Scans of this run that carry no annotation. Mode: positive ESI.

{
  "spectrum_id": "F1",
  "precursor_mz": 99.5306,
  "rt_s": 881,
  "ions": [[79.019,4],[87.004,40],[87.986,6],[88.004,23],[89.000,4],[92.941,3],[92.999,4],[96.009,9],[97.009,100],[98.007,11]]
}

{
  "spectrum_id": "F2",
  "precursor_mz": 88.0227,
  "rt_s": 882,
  "ions": [[82.998,59],[86.006,100]]
}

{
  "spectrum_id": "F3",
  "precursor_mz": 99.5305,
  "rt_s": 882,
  "ions": [[83.994,7],[87.003,75],[88.003,28],[88.022,34],[89.028,7],[90.948,16],[96.009,63],[97.009,100],[97.027,25],[98.007,15]]
}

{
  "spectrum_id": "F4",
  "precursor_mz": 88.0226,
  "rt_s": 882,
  "ions": [[78.001,30],[86.005,100],[88.021,55]]
}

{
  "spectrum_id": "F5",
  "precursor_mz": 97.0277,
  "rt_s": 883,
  "ions": [[87.005,100]]
}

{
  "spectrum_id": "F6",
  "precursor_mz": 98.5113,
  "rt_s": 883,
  "ions": [[77.999,4],[79.017,8],[85.989,4],[86.009,4],[87.004,47],[87.090,4],[88.003,4],[88.024,3],[96.009,100],[97.009,15]]
}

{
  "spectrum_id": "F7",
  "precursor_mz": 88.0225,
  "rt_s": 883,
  "ions": [[77.998,100],[85.989,23],[86.007,81]]
}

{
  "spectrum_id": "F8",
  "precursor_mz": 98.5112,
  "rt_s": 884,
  "ions": [[77.998,8],[85.997,2],[86.009,3],[87.004,67],[87.033,3],[88.003,3],[90.945,6],[95.011,10],[96.008,100],[97.010,7]]
}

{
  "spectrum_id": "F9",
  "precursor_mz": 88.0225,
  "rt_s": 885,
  "ions": [[77.003,23],[77.997,100],[86.006,87]]
}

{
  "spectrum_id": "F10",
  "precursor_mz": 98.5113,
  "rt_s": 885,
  "ions": [[77.996,4],[86.004,2],[87.003,99],[90.947,3],[94.955,2],[96.009,100],[97.010,5]]
}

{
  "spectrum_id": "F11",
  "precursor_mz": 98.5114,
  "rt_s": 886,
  "ions": [[77.999,3],[82.996,2],[86.002,2],[86.872,2],[87.004,100],[87.054,3],[88.004,2],[90.948,5],[95.011,8],[96.009,84]]
}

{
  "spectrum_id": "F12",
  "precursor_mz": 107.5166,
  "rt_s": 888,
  "ions": [[76.997,11],[86.005,100],[87.003,46],[90.949,11],[95.010,50],[95.112,14],[96.009,21],[97.004,8],[97.953,11],[104.020,16]]
}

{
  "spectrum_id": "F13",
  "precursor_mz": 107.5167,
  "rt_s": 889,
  "ions": [[77.001,10],[86.006,100],[95.011,61],[97.005,12],[104.016,12]]
}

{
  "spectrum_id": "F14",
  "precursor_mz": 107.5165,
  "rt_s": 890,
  "ions": [[78.996,8],[86.007,54],[87.003,10],[89.935,7],[95.012,100],[96.009,31],[97.011,11],[104.037,14]]
}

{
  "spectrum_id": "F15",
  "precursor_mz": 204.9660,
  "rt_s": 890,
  "ions": [[84.960,31],[114.968,58],[131.974,38],[160.018,45],[172.028,84],[189.059,29],[191.054,38],[192.037,100],[193.055,36],[204.968,45]]
}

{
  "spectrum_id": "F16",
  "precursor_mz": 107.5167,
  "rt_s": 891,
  "ions": [[81.996,9],[85.009,10],[85.936,9],[86.006,100],[87.003,12],[93.020,9],[95.012,54],[96.011,9],[98.011,14],[100.013,10]]
}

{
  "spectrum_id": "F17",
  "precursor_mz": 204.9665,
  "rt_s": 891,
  "ions": [[128.949,19],[160.015,15],[163.007,10],[163.944,23],[169.025,21],[178.043,11],[185.057,30],[192.038,100],[194.981,23],[204.967,12]]
}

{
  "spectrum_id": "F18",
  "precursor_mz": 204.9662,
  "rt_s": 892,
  "ions": [[128.950,14],[160.019,13],[172.026,42],[176.970,10],[181.011,10],[181.951,10],[183.032,15],[185.054,15],[192.039,100],[204.969,11]]
}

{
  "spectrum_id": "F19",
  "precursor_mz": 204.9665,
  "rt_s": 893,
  "ions": [[114.971,55],[160.016,39],[160.049,45],[169.029,42],[172.027,53],[175.042,56],[185.061,47],[192.039,100],[195.026,42],[204.970,51]]
}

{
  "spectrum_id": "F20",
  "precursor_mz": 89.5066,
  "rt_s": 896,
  "ions": [[77.997,6],[86.006,5],[87.004,100]]
}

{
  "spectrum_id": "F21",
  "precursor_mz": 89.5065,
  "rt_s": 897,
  "ions": [[77.998,6],[86.005,4],[87.004,100]]
}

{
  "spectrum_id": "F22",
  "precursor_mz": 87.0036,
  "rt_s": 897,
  "ions": [[84.958,14],[87.004,100]]
}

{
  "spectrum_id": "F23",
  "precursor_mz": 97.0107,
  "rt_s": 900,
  "ions": [[74.939,5],[77.996,5],[81.936,3],[86.007,5],[86.980,5],[87.004,100],[88.956,5],[89.939,4],[90.947,21],[95.012,6]]
}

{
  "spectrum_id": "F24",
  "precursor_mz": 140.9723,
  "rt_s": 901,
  "ions": [[84.958,32],[97.968,85],[99.949,28],[108.963,16],[113.963,100],[115.943,28],[115.971,43],[117.950,22],[126.969,22],[131.973,100]]
}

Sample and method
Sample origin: Citrus sinensis
Acquired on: maXis 4G
Preparation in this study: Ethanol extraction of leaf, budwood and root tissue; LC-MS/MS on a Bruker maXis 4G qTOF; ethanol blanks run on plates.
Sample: extract: ethanol; health: Survivor; setting: orchard grove; disease rating: 1.5; strain: Hamlin scion; material: Roots; genotype: rootstock Swingle
Dataset: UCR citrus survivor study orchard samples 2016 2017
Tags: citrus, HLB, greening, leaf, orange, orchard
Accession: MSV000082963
